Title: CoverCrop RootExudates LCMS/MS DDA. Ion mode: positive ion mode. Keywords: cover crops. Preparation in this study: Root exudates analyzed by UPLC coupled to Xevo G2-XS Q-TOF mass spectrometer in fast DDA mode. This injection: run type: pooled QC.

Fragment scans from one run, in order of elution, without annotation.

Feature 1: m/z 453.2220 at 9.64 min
high (above 50% of base peak): m/z 371.162
mid (10-50%): m/z 372.179	410.764
low (below 10%): m/z 119.051	144.065	158.080	175.005	203.076	224.245	238.107	238.116	253.199	256.055	259.028	283.190	351.191	372.160	409.196	410.745	412.166	412.269	413.273

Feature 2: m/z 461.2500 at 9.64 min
high (above 50% of base peak): m/z 421.232
mid (10-50%): m/z 144.071	146.991	161.142	171.119	197.078	223.082	231.163	235.056	261.044	265.174	273.230	279.234	297.145	308.260	321.155	323.127	347.162	352.229	366.724	378.143	418.237

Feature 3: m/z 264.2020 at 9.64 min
high (above 50% of base peak): m/z 95.084	222.127	235.136	235.149	249.151
mid (10-50%): m/z 113.030	119.094	123.124	126.992	153.962	157.056	177.125	177.165	185.100	217.101	220.106	221.122	222.139	237.981	250.150	262.078	262.218

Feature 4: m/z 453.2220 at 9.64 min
high (above 50% of base peak): m/z 371.164
mid (10-50%): m/z 138.064	171.125	238.114	238.131	339.197	340.195	372.171
low (below 10%): m/z 104.050	138.101	233.078	250.181	259.065	272.096	301.136	327.247	329.159	341.785	349.375	365.952	376.227	394.912

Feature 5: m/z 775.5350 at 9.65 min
high (above 50% of base peak): m/z 133.088
mid (10-50%): m/z 89.061	141.165	177.113	221.138
low (below 10%): m/z 85.102	89.054	89.066	117.092	131.078	134.090	142.175	175.095	223.161	265.162	267.183	310.355	457.240	484.289	591.356	637.262	694.000

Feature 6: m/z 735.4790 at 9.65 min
high (above 50% of base peak): m/z 735.490
low (below 10%): m/z 254.124	277.221	284.157	352.123	367.277	410.262	410.756	422.179	425.253	432.261	458.173	466.706	501.791	517.350	563.821	564.360	586.844	604.470	613.282	700.412	731.735

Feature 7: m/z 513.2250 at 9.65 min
high (above 50% of base peak): m/z 188.104	191.124	211.105	232.114	271.032	279.203	478.386
mid (10-50%): m/z 103.041	123.117	148.949	313.273	351.013	358.261	363.735	368.179	392.152	414.352	416.282	424.414	449.145	454.281	454.783

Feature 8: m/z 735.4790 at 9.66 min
high (above 50% of base peak): m/z 735.487
low (below 10%): m/z 101.065	178.108	418.736	428.218	432.271	445.313	454.274	473.795	489.356	506.030	519.566	538.283	557.489	581.901	598.400	651.298	657.263	672.891	694.135	717.464	731.802

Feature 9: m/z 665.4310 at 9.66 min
high (above 50% of base peak): m/z 190.010	422.369	514.339	619.278
mid (10-50%): m/z 87.060	125.022	184.069	337.167	387.216	403.126	427.217	430.207	432.761	455.884	475.287	492.248	504.274	523.197	585.217	603.842	606.371	620.329

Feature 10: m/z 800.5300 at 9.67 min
high (above 50% of base peak): m/z 800.532
low (below 10%): m/z 99.045	124.115	135.086	162.953	396.657	440.760	452.514	524.859	599.363	602.043	625.853	665.305	678.963	679.421	692.297	714.744	759.423	763.682	773.382	784.351	786.729

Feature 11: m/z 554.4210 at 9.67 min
high (above 50% of base peak): m/z 313.277	327.311	437.341	513.318	513.339	514.325
mid (10-50%): m/z 142.083	224.138	264.087	280.183	327.284	407.944	412.983	438.242	442.749	463.401	488.236	492.097	495.462	520.330	521.839	544.661

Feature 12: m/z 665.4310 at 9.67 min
high (above 50% of base peak): m/z 409.763	450.327	454.148	495.312	589.341	656.979
mid (10-50%): m/z 164.109	185.067	233.077	344.121	351.215	355.122	367.162	446.171	454.781	513.972	526.779	566.731	626.046	627.878	638.383	660.700

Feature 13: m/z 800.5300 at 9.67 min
high (above 50% of base peak): m/z 800.532
mid (10-50%): m/z 416.359	622.993	624.632
low (below 10%): m/z 152.108	192.148	313.176	429.267	455.762	461.182	562.047	567.309	668.162	695.369	698.897	703.279	721.440	751.902	762.498	772.396	773.411	789.296

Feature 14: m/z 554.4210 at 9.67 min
high (above 50% of base peak): m/z 513.305
mid (10-50%): m/z 142.089	169.083	210.160	240.081	269.097	285.165	297.178	313.278	313.290	327.283	327.293	409.133	425.351	440.243	460.352	462.243	479.298	500.151	501.978	513.331	514.325

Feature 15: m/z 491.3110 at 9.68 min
high (above 50% of base peak): m/z 473.326
mid (10-50%): m/z 474.331
low (below 10%): m/z 112.115	149.031	388.243	432.264	450.214

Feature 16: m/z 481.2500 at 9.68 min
high (above 50% of base peak): m/z 451.273
mid (10-50%): m/z 107.044	133.089	167.072	176.156	177.094	177.111	205.072	254.216	267.134	290.151	324.056	353.025	353.205	433.296	440.232	440.247	440.320	445.255	451.241	461.269	462.267

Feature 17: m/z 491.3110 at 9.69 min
high (above 50% of base peak): m/z 473.326
mid (10-50%): m/z 474.333
low (below 10%): m/z 278.193	409.201	418.327	430.332	451.252

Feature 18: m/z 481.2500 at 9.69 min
high (above 50% of base peak): m/z 218.106	381.188	400.365	451.276	451.296
mid (10-50%): m/z 136.053	139.177	153.111	161.058	182.066	183.059	235.016	268.312	293.147	305.157	395.012	397.931	399.165	440.226	441.259	451.257	458.291

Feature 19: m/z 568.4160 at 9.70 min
high (above 50% of base peak): m/z 313.276
mid (10-50%): m/z 156.102	212.129	248.153	351.129	450.367	468.297
low (below 10%): m/z 103.045	157.090	239.249	240.249	312.234	330.234	337.850	349.192	375.218	395.304	407.329	479.796	483.176	506.797	529.121

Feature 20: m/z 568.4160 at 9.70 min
high (above 50% of base peak): m/z 313.276
mid (10-50%): m/z 95.086	138.094	156.103	156.114	212.130	221.079	330.236	457.320	477.203	486.384	528.826	529.322	568.411
low (below 10%): m/z 135.108	239.183	249.158	289.089	302.138	314.289	359.129	499.317

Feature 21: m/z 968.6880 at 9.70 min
high (above 50% of base peak): m/z 968.674
mid (10-50%): m/z 951.659
low (below 10%): m/z 89.062	131.072	133.081	133.089	134.091	175.094	177.112	317.273	353.213	485.311	520.334	524.508	687.587	750.456	805.684	840.940	909.481	951.697	952.670	953.665

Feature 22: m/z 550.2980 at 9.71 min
high (above 50% of base peak): m/z 528.302
mid (10-50%): m/z 107.093	133.085	155.103	302.279	405.106	418.235	450.313	506.290	506.788	520.316	521.316	521.820	528.814
low (below 10%): m/z 117.089	177.111	423.334	520.815	520.831	528.792	532.396	533.417

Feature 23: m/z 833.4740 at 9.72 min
high (above 50% of base peak): m/z 833.472
low (below 10%): m/z 110.106	236.872	383.194	383.211	473.219	498.162	520.319	520.823	535.928	551.253	606.262	608.175	645.158	677.447	716.657	727.128	752.993	765.334	768.810	789.238	826.411

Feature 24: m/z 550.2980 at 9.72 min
high (above 50% of base peak): m/z 528.289	528.312
mid (10-50%): m/z 80.057	89.061	133.088	145.018	146.108	233.079	259.088	423.086	432.312	468.103	500.176	506.292	506.781	506.805	518.816	520.320	520.818	521.340	528.808	543.274

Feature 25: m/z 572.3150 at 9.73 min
high (above 50% of base peak): m/z 177.115	542.844	550.303	550.844
mid (10-50%): m/z 124.078	133.083	133.091	184.070	204.076	219.164	283.266	299.034	311.299	491.225	501.193	514.364	515.271	528.302	528.320	542.318	543.330	550.323

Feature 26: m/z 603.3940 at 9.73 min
high (above 50% of base peak): m/z 133.086
mid (10-50%): m/z 87.045	89.060	165.094	175.097	177.116	209.114	209.122	221.140	260.220	265.166	277.216	341.262	514.768	572.320	572.340	572.833	580.324	581.817
low (below 10%): m/z 100.128	573.330	581.323

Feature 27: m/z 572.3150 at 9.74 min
high (above 50% of base peak): m/z 133.086	550.318
mid (10-50%): m/z 155.102	311.294	386.785	391.201	443.891	550.824
low (below 10%): m/z 89.062	142.938	175.095	191.110	205.165	233.070	244.920	283.170	403.215	525.908	536.321	537.347	543.833	559.330

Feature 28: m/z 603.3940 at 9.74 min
high (above 50% of base peak): m/z 133.088
mid (10-50%): m/z 89.063	102.068	119.096	155.105	165.092	177.114	199.123	221.137	234.197	275.236	277.225	400.996	542.346	572.335
low (below 10%): m/z 278.213	291.200	328.891	427.724	457.153	581.821	582.323

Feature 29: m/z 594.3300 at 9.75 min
high (above 50% of base peak): m/z 572.331
mid (10-50%): m/z 89.062	133.087	175.104	177.108	192.229	233.077	412.103	527.388	547.779	550.314	564.352	564.847	565.339	565.350	572.840
low (below 10%): m/z 155.104	243.152	283.268	308.277	512.486	554.286

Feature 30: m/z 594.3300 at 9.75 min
high (above 50% of base peak): m/z 133.090	177.109	572.326	572.832
mid (10-50%): m/z 89.059	133.083	134.094	146.099	177.174	178.121	199.121	233.075	238.253	238.270	326.230	334.086	354.290	367.158	497.506	564.656	572.299	572.769

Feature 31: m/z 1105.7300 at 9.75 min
high (above 50% of base peak): m/z 383.214	873.432	956.526	991.092
mid (10-50%): m/z 265.182	399.184	502.469	562.989	608.887	631.085	863.747	874.088	952.004	1002.187	1003.675	1014.136	1019.144	1024.958	1048.130	1068.346	1096.669	1100.927

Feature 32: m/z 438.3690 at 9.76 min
high (above 50% of base peak): m/z 124.076
mid (10-50%): m/z 81.070	142.087	356.319	399.186
low (below 10%): m/z 77.040	79.053	79.058	83.086	96.083	125.061	125.077	143.088	160.093	160.101	319.769	357.156	357.210	357.324	365.168	371.160	392.238

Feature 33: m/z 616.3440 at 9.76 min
high (above 50% of base peak): m/z 89.063	133.085	177.115
mid (10-50%): m/z 112.112	133.095	155.107	221.143	325.114	339.197	407.278	410.019	432.147	440.762	512.962	529.054	559.077	572.334	579.985	586.370	594.326	594.354	595.343

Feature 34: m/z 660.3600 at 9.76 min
high (above 50% of base peak): m/z 383.204
mid (10-50%): m/z 89.064	133.091	155.107	393.175	638.371	638.884
low (below 10%): m/z 89.059	133.084	135.098	221.146	338.197	373.135	384.212	439.053	523.219	574.597	616.347	630.885	631.883	638.867	657.410

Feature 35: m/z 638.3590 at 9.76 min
high (above 50% of base peak): m/z 89.062	124.078	349.280	369.749	616.344	616.376	616.846	616.871
mid (10-50%): m/z 85.104	133.084	157.101	161.095	220.133	375.000	399.163	399.177	507.304	558.303	577.895	578.332	608.886	617.357

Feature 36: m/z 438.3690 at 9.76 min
high (above 50% of base peak): m/z 124.077
mid (10-50%): m/z 81.069	81.074	125.064	356.315	356.331	357.314	399.182
low (below 10%): m/z 79.055	79.061	80.058	96.082	107.055	125.056	125.069	125.080	142.086	160.095	160.103	161.100	357.148	399.203

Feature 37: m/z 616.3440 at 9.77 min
high (above 50% of base peak): m/z 133.087	177.108	594.353
mid (10-50%): m/z 86.105	89.060	103.898	111.076	112.112	331.093	341.064	353.223	379.057	388.788	392.193	431.225	451.343	576.040	586.841	591.198	594.831	594.856	599.478

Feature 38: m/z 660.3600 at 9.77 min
high (above 50% of base peak): m/z 383.202	638.361	638.863	638.887
mid (10-50%): m/z 133.084	166.087	285.051	314.288	383.212	386.985	411.198	461.338	482.175	515.290	565.752	603.403	615.169	630.355	630.392	631.391	631.904	644.692

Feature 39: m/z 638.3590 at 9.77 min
high (above 50% of base peak): m/z 616.352
mid (10-50%): m/z 133.084	177.112	184.073	184.087	209.176	219.125	223.157	259.003	283.263	309.190	337.114	356.172	385.746	404.275	410.365	440.246	480.444	609.872	611.691	616.385	616.860

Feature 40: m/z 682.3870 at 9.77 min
high (above 50% of base peak): m/z 85.106	133.090	442.334	458.283	496.299	582.365	660.370	660.886	664.272
mid (10-50%): m/z 133.083	157.092	205.084	224.169	244.150	269.197	386.122	413.357	467.199	514.479	566.324	619.428	652.418

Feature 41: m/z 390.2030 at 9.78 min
high (above 50% of base peak): m/z 81.072	107.089	133.104	135.112	163.105	208.111	211.152	222.013	227.206	235.057	243.114	304.148	308.282	316.199	330.293	337.271	349.169	349.230	350.166	359.182	373.321	376.214

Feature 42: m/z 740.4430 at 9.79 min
high (above 50% of base peak): m/z 274.144	699.370
mid (10-50%): m/z 112.117	133.087	207.067	293.206	309.180	416.664	449.293	481.267	506.486	517.232	565.282	573.333	574.279	580.264	606.468	654.038	663.427	666.364	706.412	710.821

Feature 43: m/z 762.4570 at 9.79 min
high (above 50% of base peak): m/z 762.467
low (below 10%): m/z 86.097	103.070	112.114	131.108	371.169	399.180	407.364	438.370	489.238	504.313	523.255	558.253	598.875	609.711	640.972	650.060	658.070	680.900	696.444	697.234	718.480

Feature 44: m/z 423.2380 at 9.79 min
high (above 50% of base peak): m/z 383.207
mid (10-50%): m/z 258.071	267.129	362.316	383.167
low (below 10%): m/z 84.964	86.062	89.063	114.059	141.093	167.085	171.121	231.938	254.218	257.128	267.901	327.138	377.264	378.287	382.220	384.203	407.217

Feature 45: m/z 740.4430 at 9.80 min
high (above 50% of base peak): m/z 740.454
low (below 10%): m/z 80.052	173.076	219.164	221.140	270.221	393.219	437.251	443.969	532.821	560.010	577.799	577.934	586.289	590.366	625.145	627.427	654.022	709.823	715.673	723.560	731.939

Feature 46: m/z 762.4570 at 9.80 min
high (above 50% of base peak): m/z 762.464
low (below 10%): m/z 155.096	178.105	205.150	219.120	263.964	424.234	451.197	537.009	545.347	545.659	546.150	565.292	614.684	619.317	627.269	668.367	678.966	686.404	705.402	737.328	743.049

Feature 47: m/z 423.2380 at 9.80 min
high (above 50% of base peak): m/z 383.203
mid (10-50%): m/z 208.123	251.960	267.132	417.230
low (below 10%): m/z 97.107	114.056	123.053	149.029	207.149	211.050	223.212	224.059	248.145	251.094	327.145	337.199	347.157	349.232	383.168	406.281	406.376

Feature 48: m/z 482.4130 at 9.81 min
high (above 50% of base peak): m/z 133.095	194.075	273.193	453.301	465.249
mid (10-50%): m/z 89.061	121.064	144.071	234.990	240.138	247.180	279.015	281.121	297.179	321.243	367.294	369.282	375.335	397.144	411.069	422.313	436.332

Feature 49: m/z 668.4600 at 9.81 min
high (above 50% of base peak): m/z 124.078	128.077	143.112	241.195	256.111	313.142	322.008	368.329	384.363	406.954	408.161	441.223	442.334	458.350	498.565	536.429	546.922	568.376	573.652	593.862	605.396	614.266

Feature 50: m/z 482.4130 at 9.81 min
high (above 50% of base peak): m/z 107.088	168.923	250.159	302.193	359.109	390.310	401.118
mid (10-50%): m/z 101.062	123.114	123.129	131.088	189.047	191.151	254.114	256.168	259.239	266.120	284.205	329.141	340.268	354.143	357.160

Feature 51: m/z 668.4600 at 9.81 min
high (above 50% of base peak): m/z 412.235	595.293	598.881	650.478
mid (10-50%): m/z 202.109	291.224	319.238	348.279	393.189	413.248	430.247	442.324	479.775	511.312	517.128	517.297	551.077	567.887	575.074	628.772	628.944	631.077

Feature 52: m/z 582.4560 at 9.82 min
high (above 50% of base peak): m/z 170.120	245.121	245.158	313.281	437.890
mid (10-50%): m/z 153.100	164.108	170.129	195.120	196.008	250.178	262.176	347.890	408.328	409.256	439.206	515.270	518.107	541.151	541.389	547.864	564.463

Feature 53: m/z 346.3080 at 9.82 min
high (above 50% of base peak): m/z 291.156
mid (10-50%): m/z 121.103	123.079	143.086	146.060	176.139	177.149	189.128	195.110	201.173	222.970	232.061	239.102	259.156	277.126	287.067	289.146	303.171	305.197	320.265	329.159

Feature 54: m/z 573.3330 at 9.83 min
high (above 50% of base peak): m/z 245.179	345.240	375.177	427.076	437.191	537.298	567.238
mid (10-50%): m/z 89.057	180.138	188.101	233.195	267.154	277.149	335.265	376.207	379.997	384.262	395.262	401.220	459.245	483.354	556.457

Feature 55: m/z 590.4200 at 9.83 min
high (above 50% of base peak): m/z 336.958	407.308	473.303	474.373	488.864	503.268	509.394	522.796	522.929
mid (10-50%): m/z 100.112	260.164	283.241	283.269	334.201	379.265	438.757	490.326	491.244	491.359	529.852	543.413	547.409

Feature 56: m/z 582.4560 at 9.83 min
high (above 50% of base peak): m/z 170.123	313.278
mid (10-50%): m/z 125.130	159.104	170.131	188.134	262.164	313.256	314.283	344.238	351.197	356.242	370.151	371.177	373.172	435.099	451.785	473.108	475.807	500.397	501.370	573.387

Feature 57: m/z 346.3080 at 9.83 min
high (above 50% of base peak): m/z 107.079	137.105	153.069	185.141	215.087	247.234	291.149	305.162
mid (10-50%): m/z 95.088	108.087	145.105	193.935	194.081	204.893	205.858	237.142	260.137	265.118	273.188	286.166	319.107	329.180

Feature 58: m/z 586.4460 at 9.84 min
high (above 50% of base peak): m/z 311.299
mid (10-50%): m/z 201.105	201.115	202.115	312.297	551.338
low (below 10%): m/z 89.059	144.077	166.802	176.987	177.056	188.048	242.889	277.216	303.182	437.359	466.846	484.267	521.773	530.335	559.310	570.406

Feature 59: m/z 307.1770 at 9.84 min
high (above 50% of base peak): m/z 81.073	151.121	179.025	248.185
mid (10-50%): m/z 80.946	91.054	117.077	123.042	147.111	152.003	152.032	161.136	175.121	231.117	240.073	246.040	250.961	250.969	266.990	289.279	292.125	303.089

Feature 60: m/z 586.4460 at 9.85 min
high (above 50% of base peak): m/z 311.295
mid (10-50%): m/z 201.111	311.311	312.297
low (below 10%): m/z 133.087	144.071	158.058	182.134	202.110	239.146	249.145	275.134	287.211	311.272	312.309	353.179	371.167	400.250	469.788	513.660	545.281	568.317
